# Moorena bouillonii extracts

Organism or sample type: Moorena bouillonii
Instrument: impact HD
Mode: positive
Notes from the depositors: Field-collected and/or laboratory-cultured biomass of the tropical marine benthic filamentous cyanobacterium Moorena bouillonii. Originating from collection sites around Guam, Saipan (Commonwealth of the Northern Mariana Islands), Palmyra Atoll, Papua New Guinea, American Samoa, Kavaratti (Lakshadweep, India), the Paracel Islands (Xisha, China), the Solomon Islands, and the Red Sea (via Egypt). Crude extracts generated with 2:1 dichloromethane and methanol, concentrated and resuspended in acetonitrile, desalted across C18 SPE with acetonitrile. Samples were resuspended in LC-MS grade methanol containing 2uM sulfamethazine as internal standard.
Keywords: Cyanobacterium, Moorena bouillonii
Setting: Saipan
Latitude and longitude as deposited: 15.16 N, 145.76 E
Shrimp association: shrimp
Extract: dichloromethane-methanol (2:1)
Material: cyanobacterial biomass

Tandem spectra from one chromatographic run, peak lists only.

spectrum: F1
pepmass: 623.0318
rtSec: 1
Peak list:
623.0316; 100%
540.0040; 82%
477.9854; 32%
558.0153; 25%
475.9903; 19%
393.9641; 19%
455.9838; 17%
413.9712; 12%
415.9662; 12%
331.9443; 10%
541.0072; 9%
351.9514; 7%
289.9309; 6%
457.9771; 5%
353.9469; 4%
373.9568; 4%
478.9848; 4%

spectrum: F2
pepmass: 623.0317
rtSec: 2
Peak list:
623.0314; 100%
540.0040; 82%
477.9856; 32%
558.0154; 29%
393.9643; 20%
475.9908; 19%
455.9833; 18%
413.9707; 14%
415.9667; 13%
331.9442; 10%
541.0072; 9%
351.9521; 8%
289.9320; 5%
457.9794; 5%
269.9232; 4%
291.9276; 4%
478.9872; 4%
290.9161; 4%
353.9472; 4%
395.9585; 4%
373.9560; 4%

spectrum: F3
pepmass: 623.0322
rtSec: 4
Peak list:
623.0319; 100%
540.0046; 85%
477.9861; 33%
558.0146; 28%
393.9643; 19%
475.9908; 18%
455.9834; 18%
413.9718; 12%
415.9670; 11%
331.9444; 10%
541.0065; 9%
351.9519; 8%
289.9319; 6%
457.9793; 6%
269.9240; 4%
353.9468; 4%
395.9600; 4%
333.9411; 4%
290.9160; 4%
478.9859; 4%
287.9348; 4%

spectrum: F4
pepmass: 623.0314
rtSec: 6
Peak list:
623.0314; 100%
540.0041; 79%
477.9860; 31%
558.0159; 27%
475.9899; 18%
393.9639; 18%
455.9831; 16%
415.9678; 12%
413.9711; 11%
541.0068; 10%
331.9445; 9%
351.9515; 7%
289.9312; 6%
457.9795; 5%
290.9150; 4%
373.9567; 4%
353.9461; 3%
333.9398; 3%
478.9825; 3%

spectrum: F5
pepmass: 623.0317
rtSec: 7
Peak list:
623.0317; 100%
540.0040; 79%
477.9849; 31%
558.0158; 27%
393.9636; 18%
475.9903; 18%
455.9828; 16%
413.9706; 11%
415.9663; 11%
541.0067; 9%
331.9443; 9%
351.9515; 7%
289.9310; 6%
457.9779; 5%
353.9477; 4%
290.9154; 3%

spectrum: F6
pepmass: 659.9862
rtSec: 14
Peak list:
657.3683; 100%
658.3732; 34%
206.0295; 14%
198.8432; 4%

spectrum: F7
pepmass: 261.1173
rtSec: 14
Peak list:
261.1172; 100%
200.9554; 55%
120.0303; 50%
165.0660; 10%
121.0355; 10%
151.0507; 8%
201.9567; 7%
199.9604; 6%
198.9556; 3%
91.0245; 3%
163.0490; 3%
119.0211; 3%
189.0844; 2%

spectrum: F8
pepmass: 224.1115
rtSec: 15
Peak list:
164.0856; 100%
151.0524; 94%
149.0605; 43%
137.0350; 24%
121.0385; 19%
133.0396; 19%
105.0415; 16%
166.0652; 11%
132.0555; 10%
108.0292; 9%
133.0632; 9%
165.0890; 9%
135.0197; 9%
134.0364; 8%
152.0546; 8%
135.0553; 8%
161.0378; 7%
150.0644; 6%
109.0369; 6%
123.0548; 5%
117.0304; 4%
136.0281; 4%

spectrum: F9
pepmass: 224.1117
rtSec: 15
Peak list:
164.0854; 100%
151.0523; 95%
149.0604; 40%
133.0399; 23%
121.0384; 17%
105.0413; 14%
133.0631; 13%
137.0350; 12%
135.0192; 12%
165.0890; 11%
135.0556; 10%
132.0551; 9%
134.0372; 9%
108.0285; 8%
117.0304; 8%
152.0555; 7%
123.0543; 7%
161.0374; 5%
136.0275; 5%
91.0232; 4%

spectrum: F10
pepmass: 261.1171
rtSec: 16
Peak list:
200.9550; 100%
120.0303; 81%
261.1163; 56%
165.0670; 54%
151.0498; 41%
121.0365; 26%
105.0412; 21%
163.0510; 16%
200.1091; 9%
201.9567; 9%
198.9583; 8%
103.0253; 7%
199.9586; 7%
217.0771; 6%
91.0241; 6%
122.0355; 5%
203.0992; 5%
107.0211; 5%
191.0981; 5%
93.0395; 4%
136.0480; 4%

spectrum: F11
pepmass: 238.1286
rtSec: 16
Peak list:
151.0523; 100%
178.1025; 35%
133.0399; 20%
164.0848; 13%
152.0555; 12%
163.0776; 11%
161.0378; 8%
121.0383; 7%
135.0194; 6%
105.0415; 6%
149.0597; 5%
135.0552; 5%
136.0269; 4%

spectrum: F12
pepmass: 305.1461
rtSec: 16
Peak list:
305.1464; 100%
165.0669; 78%
163.0502; 49%
105.0413; 33%
303.1648; 24%
121.0385; 16%
245.1108; 12%
124.0594; 12%
303.1320; 11%
123.0522; 11%
204.0245; 10%
177.0688; 10%
164.0506; 10%
195.0801; 8%
275.1267; 8%
213.0877; 8%
241.0917; 8%
200.0876; 7%
166.0664; 7%
206.1004; 7%
243.0974; 6%
120.0183; 6%

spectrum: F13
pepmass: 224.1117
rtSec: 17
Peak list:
151.0522; 100%
164.0852; 93%
149.0599; 35%
105.0415; 22%
121.0385; 22%
133.0399; 22%
133.0629; 12%
132.0558; 12%
165.0883; 10%
135.0556; 9%
135.0191; 9%
108.0287; 9%
134.0366; 8%
152.0559; 7%
136.0273; 7%
117.0301; 6%
123.0540; 6%
103.0253; 6%
161.0369; 6%
150.0639; 5%
91.0241; 4%

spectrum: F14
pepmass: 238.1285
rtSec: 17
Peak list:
151.0526; 100%
178.1026; 30%
133.0401; 20%
164.0853; 15%
105.0413; 12%
121.0386; 11%
163.0767; 11%
161.0382; 8%
152.0559; 8%
136.0271; 7%
148.0534; 5%
135.0544; 5%
135.0195; 4%

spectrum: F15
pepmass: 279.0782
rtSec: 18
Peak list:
124.0609; 100%
108.0164; 61%
204.0258; 61%
155.9888; 51%
186.0137; 34%
92.0190; 24%
213.0963; 23%
279.0784; 13%
122.0451; 8%
125.0636; 8%
205.0297; 5%
95.0304; 5%
123.0521; 5%
109.0196; 4%

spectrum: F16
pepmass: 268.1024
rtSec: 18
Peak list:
186.0928; 100%
165.0673; 51%
105.0416; 27%
121.0377; 14%
187.0962; 12%
137.0362; 9%
133.0388; 8%
163.0513; 8%
102.0625; 7%
79.0223; 6%
91.0249; 4%
207.0807; 4%

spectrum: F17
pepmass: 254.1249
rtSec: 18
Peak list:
151.0520; 100%
133.0406; 20%
137.0452; 17%
105.0416; 14%
152.0557; 12%
178.1029; 11%
161.0372; 10%
165.0687; 6%
136.0288; 6%
135.0197; 6%
134.0462; 5%
121.0388; 5%
95.0193; 5%
135.0551; 5%
179.0885; 5%
117.0451; 4%
183.0986; 4%

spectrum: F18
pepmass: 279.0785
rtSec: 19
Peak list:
124.0609; 100%
108.0163; 67%
204.0259; 47%
155.9888; 42%
92.0191; 29%
186.0136; 25%
213.0964; 18%
279.0779; 10%
122.0448; 9%
125.0637; 6%
95.0302; 6%
109.0200; 5%
110.0321; 4%

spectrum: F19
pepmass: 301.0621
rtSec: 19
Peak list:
165.0668; 100%
105.0412; 24%
163.0520; 17%
195.0806; 9%
166.0685; 8%
177.0689; 5%
133.0762; 5%
134.0710; 5%
121.0376; 5%

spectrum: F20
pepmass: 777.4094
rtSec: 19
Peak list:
178.1024; 100%
150.0682; 35%
373.2042; 26%
391.2165; 25%
459.2086; 19%
568.3002; 16%
405.2326; 15%
582.3164; 14%
363.2191; 13%
179.1060; 12%
777.4099; 12%
164.0855; 9%
377.2366; 8%
419.2483; 8%
600.3283; 7%
292.1417; 7%
359.1874; 7%
374.2085; 6%
387.1838; 6%
569.3035; 6%
210.0948; 6%
392.2192; 5%

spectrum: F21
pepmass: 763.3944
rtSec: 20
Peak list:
164.0855; 100%
459.2072; 88%
178.1027; 47%
282.1216; 37%
150.0688; 32%
277.1797; 26%
460.2130; 21%
763.3923; 18%
568.2996; 17%
305.1738; 17%
405.2322; 14%
308.1172; 14%
88.0440; 12%
586.3120; 12%
377.2333; 12%
441.1966; 11%
376.2162; 11%
377.1988; 10%
165.0883; 9%
283.1234; 9%
148.0897; 8%
326.1289; 7%

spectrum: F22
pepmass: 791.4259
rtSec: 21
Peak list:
373.2042; 100%
405.2314; 79%
178.1023; 59%
164.0858; 50%
419.2481; 48%
377.2356; 43%
150.0682; 42%
582.3159; 41%
391.2521; 29%
596.3303; 26%
387.1835; 19%
406.2355; 19%
374.2072; 18%
210.0955; 16%
583.3212; 14%
420.2523; 11%
597.3350; 10%
378.2403; 9%
179.1059; 6%
392.2563; 6%
306.1610; 6%
165.0894; 6%

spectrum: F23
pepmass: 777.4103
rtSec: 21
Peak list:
391.2158; 100%
178.1026; 83%
150.0687; 74%
568.2997; 72%
359.1881; 58%
363.2197; 51%
164.0853; 30%
387.1848; 29%
392.2197; 29%
292.1428; 25%
569.3024; 25%
373.2051; 23%
210.0949; 21%
360.1910; 16%
582.3156; 15%
459.2101; 13%
364.2216; 13%
179.1056; 11%
777.4074; 11%
419.2480; 9%
405.2304; 7%
388.1873; 7%

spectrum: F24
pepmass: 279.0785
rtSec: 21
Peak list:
277.1008; 100%
124.0605; 18%
105.0411; 10%
108.0159; 9%
204.0240; 9%
155.9883; 8%
92.0190; 5%
277.1559; 4%
261.0733; 4%

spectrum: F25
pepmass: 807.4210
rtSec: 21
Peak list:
150.0681; 100%
164.0853; 82%
178.1027; 81%
405.2315; 68%
807.4190; 44%
421.2262; 44%
419.2460; 42%
377.2370; 40%
391.2492; 34%
393.2317; 31%
179.0504; 30%
435.2409; 26%
446.2190; 26%
598.3094; 23%
165.0335; 22%
407.2506; 21%
537.2577; 21%
406.2363; 20%
306.1598; 19%
373.2065; 19%
226.0913; 19%
210.0956; 19%

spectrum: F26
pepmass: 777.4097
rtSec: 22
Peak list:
391.2159; 100%
359.1887; 76%
150.0682; 67%
568.3002; 64%
363.2198; 61%
164.0850; 46%
387.1847; 32%
292.1433; 31%
210.0951; 25%
569.3036; 23%
392.2206; 23%
360.1912; 19%
364.2234; 12%
178.1024; 10%
151.0720; 8%
388.1879; 7%
540.3061; 7%
293.1455; 6%
570.3071; 4%
393.2184; 4%

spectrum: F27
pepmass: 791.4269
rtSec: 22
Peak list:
405.2328; 100%
359.1884; 74%
582.3161; 59%
377.2363; 48%
178.1022; 47%
150.0680; 26%
387.1832; 24%
406.2351; 24%
583.3198; 21%
360.1912; 16%
210.0957; 13%
378.2380; 12%
791.4249; 8%
373.2050; 8%
306.1599; 7%
584.3234; 6%
388.1884; 6%
419.2469; 5%
179.1053; 4%
407.2374; 4%

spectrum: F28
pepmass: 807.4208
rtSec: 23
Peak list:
421.2281; 100%
150.0683; 92%
178.1026; 91%
807.4205; 71%
393.2321; 71%
179.0500; 57%
405.2320; 52%
332.1759; 49%
377.2362; 44%
537.2563; 44%
538.2645; 37%
422.2308; 27%
375.1842; 24%
240.1075; 24%
387.1845; 20%
359.1876; 18%
164.0855; 18%
509.2616; 17%
394.2342; 17%
210.0956; 14%
406.2340; 14%
360.1749; 13%

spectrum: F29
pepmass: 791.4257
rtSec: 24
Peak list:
405.2321; 100%
582.3160; 58%
377.2365; 55%
359.1882; 54%
178.1026; 43%
150.0683; 38%
387.1845; 27%
406.2348; 25%
373.2048; 24%
583.3195; 23%
210.0951; 16%
306.1586; 14%
164.0855; 13%
378.2392; 13%
360.1913; 12%
388.1876; 6%
374.2072; 6%
179.1060; 6%
584.3215; 5%
791.4259; 5%
151.0713; 4%

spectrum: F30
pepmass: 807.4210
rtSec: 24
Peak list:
150.0682; 100%
178.1026; 99%
421.2274; 98%
393.2310; 78%
807.4202; 69%
179.0500; 64%
332.1763; 56%
537.2591; 48%
377.2364; 45%
405.2321; 42%
538.2630; 36%
422.2308; 29%
375.1836; 26%
240.1077; 25%
509.2611; 20%
387.1850; 18%
359.1889; 17%
394.2346; 17%
210.0947; 14%
121.0383; 14%
161.0374; 14%
204.1203; 14%

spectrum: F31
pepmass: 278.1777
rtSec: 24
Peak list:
191.0665; 100%
233.1167; 84%
218.0924; 76%
117.0428; 74%
105.0414; 62%
205.0833; 52%
91.0237; 44%
278.1771; 41%
155.0630; 38%
179.0644; 35%
204.0743; 34%
203.0677; 29%
129.0447; 29%
178.0566; 27%
192.0719; 25%
234.1203; 19%
219.0937; 12%
193.0814; 12%
206.0871; 12%
115.0272; 11%
106.0433; 8%
217.0838; 8%

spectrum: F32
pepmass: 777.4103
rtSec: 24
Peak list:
150.0685; 100%
178.1027; 62%
391.2155; 56%
568.2993; 45%
363.2202; 44%
473.2246; 26%
359.1893; 24%
210.0954; 23%
540.3062; 22%
387.1844; 21%
164.0857; 21%
292.1423; 18%
569.3024; 17%
151.0716; 16%
373.2050; 13%
364.2218; 9%
777.4070; 8%
474.2247; 8%
392.2167; 7%
388.1861; 7%
360.1917; 7%
541.3093; 6%

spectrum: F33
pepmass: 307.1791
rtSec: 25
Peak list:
109.0732; 100%
109.0370; 35%
105.0405; 29%
137.0349; 21%
110.0768; 13%
133.0746; 11%
131.0598; 10%
197.0770; 9%
219.1573; 9%
149.0363; 9%
133.0390; 8%
137.0725; 8%
151.0523; 7%
147.0573; 7%
161.0724; 7%
117.0437; 7%
107.0560; 7%
119.0587; 6%
93.0379; 6%
155.0615; 6%
207.0800; 6%
188.0987; 6%

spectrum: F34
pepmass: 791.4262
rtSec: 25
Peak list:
405.2321; 100%
373.2045; 67%
582.3163; 62%
150.0684; 61%
377.2365; 58%
164.0856; 45%
306.1593; 32%
387.1842; 31%
210.0951; 25%
406.2354; 24%
583.3193; 23%
374.2080; 16%
378.2399; 14%
359.1880; 10%
178.1024; 9%
388.1874; 7%
151.0716; 6%
307.1626; 6%
554.3203; 6%
165.0884; 5%
584.3215; 5%

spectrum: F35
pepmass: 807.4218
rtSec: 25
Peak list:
419.2481; 100%
373.2045; 84%
178.1024; 70%
596.3326; 62%
391.2527; 52%
150.0683; 44%
387.1842; 30%
420.2512; 28%
597.3352; 27%
374.2083; 21%
210.0945; 19%
421.2267; 17%
393.2309; 14%
179.0503; 12%
332.1750; 11%
392.2554; 11%
807.4226; 10%
320.1760; 9%
388.1872; 9%
179.1058; 8%
805.4437; 8%
537.2593; 8%

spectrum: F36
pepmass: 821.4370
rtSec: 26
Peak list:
435.2437; 100%
178.1026; 88%
150.0683; 74%
821.4367; 72%
407.2478; 71%
179.0501; 64%
346.1926; 46%
551.2734; 41%
419.2480; 38%
391.2523; 37%
552.2789; 33%
240.1077; 32%
436.2467; 26%
389.2000; 20%
387.1844; 20%
373.2042; 18%
408.2512; 17%
523.2786; 15%
374.1910; 12%
210.0951; 11%
161.0379; 11%
204.1203; 10%

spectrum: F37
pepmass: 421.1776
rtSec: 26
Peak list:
150.0680; 100%
210.0943; 59%
294.1923; 28%
186.1304; 26%
151.0144; 22%
179.0493; 22%
199.0534; 22%
191.0499; 20%
375.1704; 16%
107.0203; 13%
137.0352; 13%
163.0514; 12%
147.0203; 11%
119.0216; 11%
178.1002; 10%
157.0775; 10%
211.0968; 10%
295.1991; 9%
109.0730; 9%
129.0458; 8%
161.0349; 8%
223.0454; 8%

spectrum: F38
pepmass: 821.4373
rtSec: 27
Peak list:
178.1025; 100%
435.2436; 96%
150.0685; 96%
179.0503; 77%
407.2480; 76%
821.4364; 68%
346.1931; 57%
551.2731; 44%
419.2482; 38%
240.1080; 35%
391.2522; 35%
552.2794; 31%
436.2469; 26%
389.1997; 21%
387.1850; 21%
523.2783; 18%
408.2512; 18%
373.2045; 17%
161.0379; 15%
204.1204; 15%
210.0948; 13%
347.1958; 13%

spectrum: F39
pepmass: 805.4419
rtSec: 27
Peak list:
419.2482; 100%
373.2044; 83%
178.1024; 59%
391.2524; 57%
596.3320; 57%
150.0682; 26%
420.2516; 26%
387.1844; 25%
597.3352; 22%
374.2077; 20%
210.0950; 14%
392.2561; 14%
320.1757; 9%
179.1060; 7%
805.4412; 7%
388.1877; 6%
598.3381; 4%
421.2545; 4%

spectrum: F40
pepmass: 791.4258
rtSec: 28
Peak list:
405.2319; 100%
178.1023; 69%
150.0683; 68%
373.2046; 60%
582.3161; 58%
377.2363; 58%
164.0859; 39%
210.0949; 31%
306.1602; 31%
406.2356; 29%
387.1843; 28%
583.3193; 20%
473.2239; 15%
374.2070; 14%
378.2399; 13%
791.4246; 11%
179.1060; 9%
388.1889; 8%
151.0724; 6%
474.2263; 6%
554.3210; 6%
165.0898; 5%

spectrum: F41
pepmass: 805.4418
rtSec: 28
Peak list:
419.2486; 100%
373.2047; 87%
178.1025; 73%
391.2526; 61%
596.3322; 52%
150.0682; 30%
420.2520; 26%
387.1842; 25%
374.2079; 20%
597.3353; 20%
210.0951; 16%
392.2561; 15%
320.1755; 10%
179.1059; 9%
805.4412; 7%
388.1869; 6%
224.1124; 4%
421.2546; 4%

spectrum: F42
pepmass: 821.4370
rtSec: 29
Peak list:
178.1025; 100%
150.0684; 96%
435.2437; 96%
179.0500; 74%
407.2482; 72%
821.4363; 60%
346.1924; 50%
551.2735; 42%
391.2535; 37%
419.2483; 36%
240.1077; 35%
552.2786; 33%
436.2470; 25%
389.1989; 21%
387.1842; 21%
408.2507; 18%
523.2775; 18%
373.2048; 17%
161.0379; 16%
204.1203; 14%
210.0949; 13%
374.1903; 12%

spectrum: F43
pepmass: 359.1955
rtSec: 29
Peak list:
177.0681; 100%
207.0811; 12%
178.0707; 10%

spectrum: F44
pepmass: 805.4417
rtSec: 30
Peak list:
419.2492; 100%
373.2043; 84%
178.1024; 84%
391.2522; 64%
596.3325; 52%
150.0684; 40%
387.1837; 25%
420.2516; 25%
374.2077; 21%
164.0856; 20%
597.3354; 19%
210.0954; 18%
392.2553; 15%
805.4400; 15%
405.2315; 15%
568.3008; 15%
238.1283; 14%
377.2379; 10%
179.1060; 9%
320.1763; 9%
359.1882; 8%
388.1874; 7%

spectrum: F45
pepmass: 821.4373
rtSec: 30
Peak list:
178.1025; 100%
435.2430; 98%
150.0684; 94%
179.0500; 84%
407.2481; 71%
346.1913; 60%
821.4349; 59%
419.2478; 45%
391.2525; 42%
551.2712; 40%
552.2789; 36%
240.1082; 33%
389.1997; 28%
436.2477; 24%
408.2495; 23%
523.2794; 23%
387.1850; 20%
373.2044; 19%
161.0383; 18%
374.1902; 14%
204.1200; 13%
137.0350; 12%

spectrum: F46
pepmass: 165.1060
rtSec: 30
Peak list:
95.0190; 100%
105.0413; 17%
93.0400; 14%
96.0227; 12%
107.0586; 9%
109.0384; 9%
84.9277; 7%
91.0253; 7%
79.0221; 6%
119.0577; 6%
147.0934; 5%
129.0441; 5%
152.0393; 5%

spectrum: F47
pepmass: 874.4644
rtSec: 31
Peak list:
179.0504; 100%
874.4648; 99%
649.3597; 68%
502.2850; 66%
405.2321; 53%
164.0855; 44%
178.1027; 41%
240.1063; 41%
377.2361; 38%
307.1538; 34%
474.2870; 33%
858.4665; 28%
161.0373; 27%
440.2111; 26%
306.1592; 26%
373.2030; 24%
210.0972; 24%
650.3669; 24%
120.0553; 23%
289.1425; 22%
407.2442; 21%
435.2403; 20%

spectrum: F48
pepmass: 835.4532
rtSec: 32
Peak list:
835.4534; 100%
178.1024; 81%
179.0505; 80%
238.1283; 77%
150.0683; 57%
421.2284; 39%
240.1088; 28%
435.2440; 28%
393.2317; 27%
537.2582; 23%
401.2008; 20%
136.0517; 18%
538.2635; 18%
509.2632; 18%
332.1759; 18%
196.0791; 18%
161.0385; 17%
377.2370; 17%
407.2494; 17%
346.1922; 17%
405.2325; 16%
375.1886; 13%

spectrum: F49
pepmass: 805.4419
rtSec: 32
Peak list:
178.1021; 100%
373.2039; 99%
419.2479; 98%
596.3326; 63%
391.2517; 58%
164.0864; 45%
150.0689; 42%
238.1291; 32%
377.2388; 32%
387.1821; 31%
405.2323; 31%
420.2517; 29%
568.3017; 29%
210.0953; 25%
805.4432; 24%
597.3353; 24%
392.2578; 22%
391.2146; 19%
401.1963; 18%
374.2083; 17%
458.2239; 17%
363.2203; 15%

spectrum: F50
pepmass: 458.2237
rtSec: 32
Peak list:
308.1644; 100%
458.2232; 69%
310.1606; 33%
426.1956; 23%
214.0355; 23%
196.0253; 19%
309.1667; 17%
173.0207; 16%
140.9923; 12%
427.2004; 9%
428.1964; 7%
155.0098; 7%
168.0820; 7%
240.1060; 7%
272.1849; 6%
178.1006; 6%
311.1636; 5%

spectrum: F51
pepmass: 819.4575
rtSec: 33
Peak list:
178.1024; 100%
582.3165; 54%
405.2324; 43%
419.2489; 41%
359.1884; 33%
819.4575; 32%
391.2535; 27%
238.1290; 24%
377.2362; 20%
583.3187; 19%
150.0684; 15%
179.1063; 12%
406.2350; 11%
420.2519; 10%
554.3198; 9%
415.2174; 8%
392.2560; 8%
224.1113; 7%
360.1909; 7%
196.0779; 6%
378.2399; 5%
401.1995; 5%

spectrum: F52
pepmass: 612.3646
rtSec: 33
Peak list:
134.0716; 100%
238.1280; 79%
347.2241; 58%
196.0779; 55%
148.0890; 54%
375.2193; 44%
276.1465; 39%
150.0683; 31%
348.2278; 14%
239.1320; 11%
135.0752; 11%
376.2238; 10%
180.0823; 10%
165.0325; 10%
612.3632; 9%
277.1503; 7%
149.0914; 6%
197.0818; 5%
194.0998; 4%

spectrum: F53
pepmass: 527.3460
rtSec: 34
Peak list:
527.3452; 100%
121.0386; 39%
262.1665; 18%
400.2430; 10%
280.1781; 8%
100.0829; 7%
146.0934; 6%
407.2837; 5%
203.1240; 5%
234.1700; 4%
263.1701; 4%
122.0419; 3%
389.2725; 3%
401.2440; 3%
136.0513; 3%
361.2801; 2%

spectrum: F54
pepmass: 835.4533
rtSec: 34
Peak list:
835.4547; 100%
178.1028; 96%
238.1291; 87%
179.0492; 80%
150.0684; 53%
421.2295; 45%
393.2317; 44%
240.1114; 27%
435.2417; 27%
537.2598; 26%
332.1765; 24%
538.2629; 22%
419.2490; 20%
391.2501; 19%
401.1989; 18%
405.2330; 18%
136.0513; 16%
346.1919; 16%
509.2707; 15%
377.2344; 14%
179.1031; 14%
498.2543; 14%

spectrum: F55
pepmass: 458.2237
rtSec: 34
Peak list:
214.0358; 100%
196.0240; 83%
308.1645; 51%
458.2244; 24%
310.1629; 23%
178.0115; 19%
215.0397; 18%
168.0815; 16%
197.0262; 15%
279.0800; 14%
178.1033; 13%
105.0407; 12%
426.1957; 11%
150.0146; 10%
140.9924; 10%
309.1680; 9%
141.9703; 8%
173.0240; 6%
428.1923; 6%
136.0517; 6%
259.1131; 6%
131.0587; 5%

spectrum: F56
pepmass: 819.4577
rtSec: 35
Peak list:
405.2321; 100%
582.3165; 95%
373.2047; 73%
377.2361; 48%
150.0681; 45%
178.1022; 42%
583.3201; 33%
164.0857; 31%
238.1282; 28%
415.2169; 26%
406.2360; 23%
306.1592; 21%
419.2491; 20%
819.4564; 18%
374.2081; 15%
391.2520; 13%
378.2386; 12%
554.3214; 12%
416.2207; 7%
584.3220; 7%
196.0785; 6%
359.1888; 6%

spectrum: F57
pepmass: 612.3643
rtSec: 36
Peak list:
134.0716; 100%
238.1289; 52%
196.0786; 48%
347.2240; 36%
276.1468; 35%
375.2197; 31%
335.1738; 18%
150.0674; 17%
148.0892; 13%
135.0752; 9%
179.0506; 8%
376.2234; 8%
165.0326; 7%
348.2264; 7%
277.1489; 6%
239.1335; 6%
180.0830; 6%
612.3632; 5%
197.0818; 5%
168.1162; 4%
301.0664; 4%

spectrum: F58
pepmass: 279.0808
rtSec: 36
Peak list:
201.0282; 100%
279.0808; 93%
219.0402; 72%
173.0306; 15%
202.0315; 13%
137.0352; 10%
220.0437; 8%

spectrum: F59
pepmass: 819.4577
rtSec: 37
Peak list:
405.2316; 100%
582.3170; 78%
373.2045; 77%
377.2369; 51%
150.0681; 51%
178.1024; 47%
415.2150; 33%
164.0853; 31%
306.1607; 30%
583.3188; 29%
238.1288; 28%
406.2353; 26%
374.2073; 22%
378.2409; 12%
819.4591; 11%
419.2486; 10%
416.2215; 8%
554.3160; 7%
407.2374; 7%
179.1050; 7%
307.1621; 6%
151.0729; 6%

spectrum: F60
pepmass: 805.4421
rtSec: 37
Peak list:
178.1025; 100%
501.2563; 32%
805.4417; 13%
179.1053; 13%
502.2598; 11%
305.1755; 5%
326.1294; 5%
376.2165; 4%
277.1790; 4%

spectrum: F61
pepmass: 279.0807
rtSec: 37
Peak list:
201.0283; 100%
219.0402; 77%
279.0815; 77%
137.0347; 29%
173.0300; 15%
109.0363; 7%
220.0428; 6%
138.0394; 6%
147.0937; 5%
202.0328; 5%
171.0140; 4%

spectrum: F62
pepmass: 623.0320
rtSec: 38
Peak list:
623.0314; 100%
540.0039; 86%
477.9856; 33%
558.0148; 28%
475.9894; 19%
393.9637; 18%
148.0890; 18%
455.9828; 18%
413.9709; 12%
415.9660; 10%
331.9440; 9%
541.0060; 9%
351.9512; 7%
289.9311; 7%
457.9796; 5%
361.2409; 5%
353.9468; 4%
269.9245; 4%
478.9850; 4%
389.2354; 4%
291.9267; 4%

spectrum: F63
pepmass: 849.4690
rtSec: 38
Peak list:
435.2440; 100%
178.1025; 82%
150.0682; 72%
407.2481; 62%
849.4686; 60%
179.0500; 58%
419.2481; 43%
391.2528; 41%
346.1927; 37%
551.2736; 34%
552.2797; 29%
240.1081; 27%
436.2480; 27%
389.2003; 18%
415.2163; 17%
373.2047; 17%
238.1291; 16%
408.2531; 16%
523.2783; 15%
374.1913; 13%
179.1064; 12%
161.0378; 12%
